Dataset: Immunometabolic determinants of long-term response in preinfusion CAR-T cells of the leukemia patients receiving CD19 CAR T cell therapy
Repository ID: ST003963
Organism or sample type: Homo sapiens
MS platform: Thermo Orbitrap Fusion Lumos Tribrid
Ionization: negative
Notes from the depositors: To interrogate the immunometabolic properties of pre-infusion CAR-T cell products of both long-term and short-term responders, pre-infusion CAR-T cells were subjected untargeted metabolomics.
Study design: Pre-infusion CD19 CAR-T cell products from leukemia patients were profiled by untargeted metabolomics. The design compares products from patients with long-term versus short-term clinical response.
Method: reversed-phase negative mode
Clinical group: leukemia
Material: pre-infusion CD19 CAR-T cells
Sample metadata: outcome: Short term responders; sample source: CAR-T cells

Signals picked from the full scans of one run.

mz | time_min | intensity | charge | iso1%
131.035 | 4.15 | 2.5e5 | 1 | 6
233.063 | 4.15 | 2.4e5 | - | -
117.019 | 4.15 | 1.4e5 | - | -
121.045 | 4.15 | 1.4e5 | 1 | 8
506.162 | 4.15 | 1.2e5 | 1 | 27
352.009 | 4.15 | 1.1e5 | 1 | 17
173.046 | 4.15 | 1.1e5 | 1 | 11
254.008 | 4.15 | 1.1e5 | - | -
202.473 | 4.15 | 1.0e5 | - | -
197.066 | 4.15 | 1.0e5 | - | -
148.049 | 4.15 | 9.4e4 | - | -
715.233 | 4.15 | 9.3e4 | - | -
384.070 | 4.15 | 9.2e4 | - | -
251.992 | 4.15 | 9.0e4 | 1 | 24
103.920 | 4.15 | 8.8e4 | - | -
215.076 | 4.15 | 8.1e4 | - | -
472.086 | 4.15 | 8.0e4 | 1 | 34
202.044 | 4.15 | 7.6e4 | - | -
548.157 | 4.15 | 7.6e4 | - | -
175.062 | 4.15 | 7.4e4 | - | -
586.129 | 4.15 | 7.2e4 | 1 | 27
279.056 | 4.15 | 6.9e4 | 1 | 25
594.162 | 4.15 | 6.9e4 | - | -
143.035 | 4.15 | 6.5e4 | - | -
567.204 | 4.15 | 6.3e4 | 1 | 34
421.053 | 4.15 | 6.3e4 | - | -
613.148 | 4.15 | 6.0e4 | 1 | 30
429.087 | 4.15 | 5.9e4 | - | -
439.091 | 4.15 | 5.9e4 | - | -
595.156 | 4.15 | 5.8e4 | - | -
178.292 | 4.15 | 5.5e4 | - | -
549.150 | 4.15 | 5.1e4 | - | -
237.005 | 4.15 | 4.9e4 | - | -
447.127 | 4.15 | 4.8e4 | - | -
111.020 | 4.16 | 9.6e4 | - | -
202.099 | 4.16 | 9.1e4 | - | -
392.114 | 4.16 | 7.8e4 | - | -
202.476 | 4.16 | 5.5e4 | - | -
363.021 | 4.16 | 4.6e4 | - | -
189.077 | 4.16 | 4.5e4 | - | -
